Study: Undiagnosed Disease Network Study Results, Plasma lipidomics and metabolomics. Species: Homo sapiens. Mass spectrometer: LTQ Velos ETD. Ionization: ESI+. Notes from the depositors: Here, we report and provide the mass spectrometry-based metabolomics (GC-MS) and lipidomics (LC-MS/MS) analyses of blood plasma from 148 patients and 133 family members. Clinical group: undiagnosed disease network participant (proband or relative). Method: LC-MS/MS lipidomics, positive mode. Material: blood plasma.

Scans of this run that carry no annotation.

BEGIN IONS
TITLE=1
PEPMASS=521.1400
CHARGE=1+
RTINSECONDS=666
280.9963 20
282.0051 11
283.0455 26
299.0118 6
300.0164 3
301.0051 6
417.0331 3
502.5008 3
503.5101 3
504.4040 11
505.0736 100
END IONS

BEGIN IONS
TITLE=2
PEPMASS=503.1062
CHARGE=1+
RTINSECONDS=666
147.0656 34
149.0447 100
167.0554 12
221.0842 27
239.0950 8
281.0510 95
299.0614 61
326.9655 30
341.0175 23
344.9762 35
359.0284 15
399.0049 2
415.0366 54
END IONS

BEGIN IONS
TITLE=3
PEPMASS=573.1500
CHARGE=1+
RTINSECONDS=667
372.1830 2
373.2147 6
374.0522 18
375.1301 9
376.1284 11
512.9083 3
523.0435 13
524.0722 100
554.4252 4
555.3674 8
556.3828 8
563.8962 10
END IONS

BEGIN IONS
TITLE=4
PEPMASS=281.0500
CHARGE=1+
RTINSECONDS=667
104.9639 4
108.1265 3
108.9747 7
111.1483 11
123.1175 30
124.9934 6
127.0479 3
137.0461 8
139.0806 5
148.9700 12
150.1327 4
151.1685 19
163.1404 4
168.1990 3
169.1740 13
193.0961 4
195.1504 4
196.0900 6
201.1682 7
206.1315 70
207.2036 54
208.1931 7
208.9677 4
217.2310 11
219.2648 6
221.1751 15
234.9691 28
237.3008 3
239.0850 10
253.2851 14
262.1956 8
263.2410 100
264.0853 8
265.2067 19
267.1196 32
268.9780 3
END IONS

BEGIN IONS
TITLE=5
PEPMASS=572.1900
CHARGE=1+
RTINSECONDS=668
372.1378 4
373.0139 12
374.0156 6
375.0584 12
522.9429 100
554.4432 3
555.3113 4
562.9911 12
564.0309 2
END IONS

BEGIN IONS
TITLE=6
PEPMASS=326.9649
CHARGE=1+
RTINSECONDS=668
137.0233 1
215.0701 3
311.9415 1
326.9647 100
END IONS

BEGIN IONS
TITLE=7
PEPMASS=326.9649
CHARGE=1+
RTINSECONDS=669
85.0157 10
89.0295 15
94.0655 8
122.9163 17
125.0046 7
133.0316 27
137.0777 16
146.1641 7
163.1154 7
175.0070 21
177.1545 24
179.0473 13
193.2321 21
196.2362 19
196.9727 33
199.1521 7
205.1876 10
207.1285 8
212.1277 12
214.0958 7
215.1071 32
221.1904 15
239.1934 8
247.1066 10
249.1592 10
251.0304 38
253.1111 26
265.1140 26
267.3117 53
269.1361 17
291.2459 28
295.1863 8
299.2057 17
308.2794 31
309.2030 100
310.1585 53
END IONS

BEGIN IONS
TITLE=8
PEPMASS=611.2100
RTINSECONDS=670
132.0984 14
185.1219 42
211.2012 27
234.0232 14
311.2751 31
355.1996 18
356.0746 65
383.2762 37
389.9037 15
433.2920 25
442.2397 31
475.0792 24
476.3587 35
481.2943 18
482.5392 15
483.4395 16
491.6635 21
512.8093 18
517.6268 20
523.4388 16
526.5249 37
527.3141 65
529.2530 22
535.9100 27
539.0809 19
550.0071 14
551.0766 20
553.2543 17
569.1935 23
575.2466 16
576.2310 31
579.6243 39
581.5459 24
593.3526 100
594.4573 70
602.1860 25
END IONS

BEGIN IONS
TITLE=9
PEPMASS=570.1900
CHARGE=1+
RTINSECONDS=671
371.0310 7
372.1008 5
373.0483 32
505.0768 3
519.2518 2
520.4298 14
521.0771 100
553.5251 3
END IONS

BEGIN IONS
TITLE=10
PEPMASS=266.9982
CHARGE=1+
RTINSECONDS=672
92.9236 1
122.0592 3
129.0731 4
138.0930 1
139.0548 1
145.1042 8
169.0854 3
183.0926 2
235.0198 1
250.9658 2
266.9992 100
END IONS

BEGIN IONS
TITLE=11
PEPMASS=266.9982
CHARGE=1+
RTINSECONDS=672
102.0353 4
102.9994 3
112.9449 6
121.0247 6
123.1090 20
128.9788 10
130.0088 4
137.1344 10
139.1160 5
145.1059 12
145.8252 6
146.9688 4
155.0697 8
161.0316 3
163.1254 5
169.0374 27
170.9946 7
175.1061 8
176.0629 48
177.0141 17
183.0120 5
191.2443 12
193.1733 13
203.0402 16
207.1377 27
209.1458 32
211.2563 8
217.2707 5
221.2020 4
222.9210 4
225.1838 3
231.1904 15
237.7475 3
248.2837 16
249.1624 100
250.0054 5
END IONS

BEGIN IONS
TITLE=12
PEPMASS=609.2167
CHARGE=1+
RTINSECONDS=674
305.1681 8
312.9928 10
317.2140 18
327.1880 17
343.0791 19
357.0603 12
389.0434 8
421.3111 24
444.5403 12
461.2919 21
465.1041 9
488.5180 10
495.0865 10
509.3383 11
515.2209 14
518.3550 16
522.2243 11
523.8488 50
524.9011 24
531.1680 9
535.1652 34
537.6247 10
545.9058 8
547.3654 13
548.6205 44
549.5410 15
551.4120 34
553.3334 13
562.2695 14
563.2166 21
567.3765 13
573.4107 26
589.5974 9
590.3792 8
591.4191 100
592.3564 91
END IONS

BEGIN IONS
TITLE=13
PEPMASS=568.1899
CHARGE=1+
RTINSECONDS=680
163.0555 2
197.2197 2
297.1001 3
338.1980 19
355.0873 2
371.0667 48
429.3658 4
430.4090 6
476.3246 52
482.9935 3
503.0337 3
507.5512 3
508.3073 4
510.2935 3
517.5841 3
519.0789 100
523.9938 2
533.2385 3
549.5612 6
550.4310 16
551.4113 16
END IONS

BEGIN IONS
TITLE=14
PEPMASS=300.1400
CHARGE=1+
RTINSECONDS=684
100.1068 3
120.9511 4
137.1019 8
148.9951 5
168.1678 10
179.1948 9
184.0977 2
209.1379 7
210.0839 3
216.2255 5
223.1174 13
226.0164 6
230.1304 4
234.2353 8
239.9675 13
242.1089 4
253.2674 9
256.0994 4
257.0254 2
264.1407 4
265.3094 3
269.1759 4
272.1970 2
282.1094 43
283.1715 100
284.0671 3
END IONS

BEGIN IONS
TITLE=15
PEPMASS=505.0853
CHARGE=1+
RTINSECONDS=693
147.0654 7
149.0446 23
167.0549 3
281.0506 4
299.0627 2
385.1775 3
400.9836 100
418.9943 28
489.0522 2
END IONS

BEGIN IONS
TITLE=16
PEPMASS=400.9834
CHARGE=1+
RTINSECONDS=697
135.1696 6
137.0632 6
175.0606 5
197.0347 10
199.1945 5
211.0669 11
227.2177 5
239.1414 5
253.0777 5
255.2538 13
269.2044 6
271.1266 13
283.2027 5
286.9995 7
297.1082 13
299.1530 11
300.1359 23
301.1219 7
309.1486 6
311.3125 14
312.2870 7
316.1175 6
319.2071 5
326.0727 9
327.1143 10
341.1415 28
343.2046 35
344.9076 6
354.3132 13
355.2785 16
360.0430 5
365.2054 24
382.3389 37
383.2357 100
384.1826 8
385.9677 7
END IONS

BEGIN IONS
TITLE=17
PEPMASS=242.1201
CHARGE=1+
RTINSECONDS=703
80.9845 18
98.0124 9
106.0679 4
111.0577 4
112.9977 4
130.1324 4
133.1540 3
135.0546 3
142.1230 4
155.1649 4
157.0663 8
158.0194 4
163.9036 9
169.1353 6
172.1407 5
181.9955 34
183.0589 23
193.1925 8
194.1529 2
195.0188 15
196.0166 9
200.1462 19
205.0334 3
206.0964 18
207.1557 5
210.0960 3
214.1869 4
223.1705 25
224.2050 100
225.2352 19
END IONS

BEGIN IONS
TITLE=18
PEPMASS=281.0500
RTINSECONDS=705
101.0077 3
105.0097 4
109.0949 3
111.1450 3
121.1346 3
123.0610 7
125.1308 5
135.0876 5
136.9723 6
139.1319 3
149.0263 11
150.0510 5
151.0968 8
153.1104 3
155.0874 4
169.1504 14
179.0673 3
193.1090 5
195.1769 3
197.1018 4
205.1451 27
206.0677 18
207.0811 60
211.1620 3
217.0361 3
221.2729 11
223.1606 4
225.0905 4
234.2883 3
235.2332 20
239.2372 4
245.2205 25
252.1765 4
253.2675 7
262.1611 3
263.1213 100
END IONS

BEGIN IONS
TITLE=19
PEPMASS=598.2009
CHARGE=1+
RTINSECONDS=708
147.0655 12
149.0447 41
163.0604 41
167.0553 4
181.0709 7
221.0841 14
225.0425 3
237.0792 100
239.0951 4
253.0739 8
281.0509 86
299.0614 56
311.0976 21
326.9655 8
327.0928 52
341.0173 27
344.9763 12
355.0696 8
359.0282 18
371.0643 3
415.0365 71
429.0869 7
503.1066 14
END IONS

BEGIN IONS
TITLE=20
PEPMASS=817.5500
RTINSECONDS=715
219.1237 10
576.1817 100
630.7203 2
632.1865 96
632.8616 2
688.2222 15
800.5708 4
END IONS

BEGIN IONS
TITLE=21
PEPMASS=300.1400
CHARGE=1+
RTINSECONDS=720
83.0454 6
84.9165 4
97.0576 5
109.1247 2
113.1126 1
114.0437 2
128.0776 1
137.0269 2
147.1309 3
159.8023 4
161.1298 4
209.1964 1
214.8652 1
229.2347 2
239.9857 4
240.9294 1
246.1368 2
255.2520 10
256.1676 4
259.0767 2
265.2157 8
273.0621 3
282.1951 23
283.1872 27
300.1438 100
END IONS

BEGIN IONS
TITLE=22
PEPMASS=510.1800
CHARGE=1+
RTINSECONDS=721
237.0792 100
238.0796 38
239.0757 81
311.0980 2
313.0955 3
END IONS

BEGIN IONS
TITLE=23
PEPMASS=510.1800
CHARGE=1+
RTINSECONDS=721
237.0200 15
238.0595 7
239.0287 15
313.0652 2
461.0161 100
END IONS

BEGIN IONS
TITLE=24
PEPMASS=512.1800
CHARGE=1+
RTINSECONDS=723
237.0791 41
238.0799 27
239.0757 100
240.0768 23
241.0720 23
313.0948 3
END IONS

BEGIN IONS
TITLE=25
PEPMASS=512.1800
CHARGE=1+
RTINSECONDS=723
237.0804 6
238.0898 7
239.1194 17
240.0923 5
241.0735 6
461.2415 4
462.2680 10
463.0982 100
END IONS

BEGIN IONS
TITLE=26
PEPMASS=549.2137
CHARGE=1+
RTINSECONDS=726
162.9144 3
333.6551 3
385.2516 5
399.0831 3
413.0427 3
414.7216 5
419.2134 3
445.2233 3
449.0378 3
458.8334 3
460.8694 10
461.9518 4
463.3523 6
464.0693 5
464.8504 4
471.4481 2
473.2372 3
475.2842 8
485.8834 4
486.8646 2
487.5418 3
488.8137 9
489.4624 13
491.0803 6
493.2147 2
495.3770 3
496.8860 2
507.8512 3
513.2366 11
519.1818 3
521.5334 2
530.4371 14
531.4176 48
532.5797 7
540.1782 9
541.0822 100
END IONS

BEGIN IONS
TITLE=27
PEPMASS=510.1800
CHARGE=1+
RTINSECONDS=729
163.0601 2
237.0791 100
238.0795 33
239.0756 81
313.0956 4
END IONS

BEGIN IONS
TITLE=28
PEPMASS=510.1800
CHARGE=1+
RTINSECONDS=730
237.0240 15
238.0598 7
239.0168 15
313.0485 2
460.2814 7
461.0608 100
END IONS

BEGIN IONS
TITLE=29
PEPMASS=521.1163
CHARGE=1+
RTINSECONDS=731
97.8882 4
149.0447 15
163.0607 5
167.0592 4
207.0311 14
221.0858 8
223.0635 100
225.0423 43
276.0127 5
281.0507 88
299.0621 56
299.3429 4
344.9730 6
352.2304 4
400.9804 11
415.0363 13
417.0386 8
459.1224 7
460.5482 5
516.4432 4
END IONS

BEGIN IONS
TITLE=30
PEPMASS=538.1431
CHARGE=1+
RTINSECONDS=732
104.1067 100
123.0886 3
135.1443 3
161.9308 3
184.0728 17
223.0626 3
231.0092 3
328.0440 3
342.0013 3
342.3304 2
349.1237 3
376.9700 3
402.2690 3
END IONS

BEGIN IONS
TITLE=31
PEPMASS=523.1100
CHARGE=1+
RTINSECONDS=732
207.0708 4
209.1414 4
223.0477 48
224.0767 18
225.0457 32
226.9573 3
281.0375 50
282.0055 26
283.0489 72
283.9981 3
285.0911 3
297.0419 22
298.0836 16
299.0583 61
300.1281 19
301.0125 33
303.9079 2
316.3419 2
462.7680 3
488.0962 2
491.1200 5
505.0185 100
507.1431 4
END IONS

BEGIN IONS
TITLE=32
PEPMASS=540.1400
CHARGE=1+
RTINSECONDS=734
450.3542 2
465.1942 2
480.3093 3
505.5190 2
522.9805 100
523.7076 4
END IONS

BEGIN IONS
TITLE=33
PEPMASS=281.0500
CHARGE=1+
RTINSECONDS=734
73.0870 2
99.0914 7
104.9360 2
122.9079 13
135.0363 6
137.0988 7
140.1071 3
150.0452 14
151.1237 8
153.0833 3
165.1268 3
167.1396 5
181.1484 2
183.1971 7
191.1902 6
193.1710 6
195.1059 4
196.1521 2
203.0867 10
206.1286 8
207.1977 18
210.8836 3
221.1335 16
223.1599 7
227.1556 3
229.2588 3
230.0331 6
234.1936 3
235.1399 6
245.2246 5
253.1221 7
255.2729 2
263.1738 100
264.1900 4
267.1355 11
271.2119 2
END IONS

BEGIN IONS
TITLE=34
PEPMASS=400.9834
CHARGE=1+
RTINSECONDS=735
123.0681 13
136.9584 7
149.0128 6
165.1074 5
175.1151 6
191.1217 5
198.9946 5
200.1811 6
211.1236 8
232.2205 6
239.1852 7
255.2128 9
267.2809 13
271.1447 12
281.1535 16
287.2219 6
299.1348 20
300.2521 44
311.3553 32
312.9429 9
315.8823 9
319.3869 6
327.1518 23
329.2294 5
340.9483 18
342.9966 56
344.3387 16
354.3405 8
355.3146 9
365.2835 25
380.9122 5
382.2783 34
383.3709 100
384.2565 11
386.0181 11
392.9412 9
END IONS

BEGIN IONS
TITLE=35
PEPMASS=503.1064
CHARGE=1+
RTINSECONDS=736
147.0655 29
149.0447 89
167.0553 11
221.0842 23
239.0952 7
281.0509 100
299.0613 67
326.9657 25
341.0172 22
344.9760 31
359.0284 14
399.0049 2
415.0363 49
END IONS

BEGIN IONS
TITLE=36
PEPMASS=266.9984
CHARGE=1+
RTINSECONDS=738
122.0599 42
129.0731 48
145.1042 100
147.1409 10
164.0435 12
169.0851 24
183.0913 31
237.1895 12
END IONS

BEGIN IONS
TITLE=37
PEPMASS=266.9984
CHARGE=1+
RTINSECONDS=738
95.1339 3
109.1122 9
111.0833 5
122.1334 7
123.1318 33
129.0332 7
135.0742 3
139.0459 10
150.0861 3
151.1158 13
153.1219 4
155.0335 7
163.1664 6
169.0939 23
176.1641 40
177.0380 7
179.0496 11
180.7847 2
183.1993 6
189.0924 2
194.1375 4
203.1347 26
205.1204 3
207.1262 19
207.9541 4
209.1949 12
211.2403 20
220.1658 3
221.2474 24
225.2296 17
231.2524 16
239.2972 6
245.2806 3
249.1129 100
250.1444 7
257.0736 3
END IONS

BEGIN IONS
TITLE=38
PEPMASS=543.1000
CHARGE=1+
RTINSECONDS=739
252.9767 10
269.1330 10
313.1404 13
351.2563 10
353.3385 9
355.1964 11
397.3297 10
406.9623 9
411.3351 9
413.1337 23
436.9050 12
441.0588 11
443.1035 9
455.3412 15
457.3743 17
458.1598 30
480.1486 15
482.2776 11
483.3768 41
484.4882 21
485.3889 38
487.2662 11
496.0659 24
499.3068 70
500.4163 36
501.3289 24
508.3731 28
509.1732 9
511.2644 15
513.5053 13
516.4787 8
524.3739 46
525.4198 100
526.3323 79
533.5729 15
534.8906 14
END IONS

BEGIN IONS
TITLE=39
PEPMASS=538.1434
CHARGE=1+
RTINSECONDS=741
381.0793 3
402.8801 3
453.1678 3
453.9578 2
456.1827 2
477.2770 8
478.4854 3
493.9145 3
502.5806 4
505.1200 8
519.7177 11
521.0654 100
END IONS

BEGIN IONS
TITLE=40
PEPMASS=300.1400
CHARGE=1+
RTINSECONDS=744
72.0829 24
98.0806 15
108.9959 6
128.0355 14
130.0849 6
137.1169 12
172.0418 5
172.9238 12
173.8178 16
179.8876 28
213.1551 49
214.7726 19
215.9971 4
218.1182 27
219.1353 7
222.1424 34
222.9138 25
225.8615 7
227.2781 9
234.2658 17
239.8932 11
241.1639 8
257.1559 27
259.1043 16
264.0792 97
265.2344 40
268.3382 19
272.3280 65
283.2542 100
END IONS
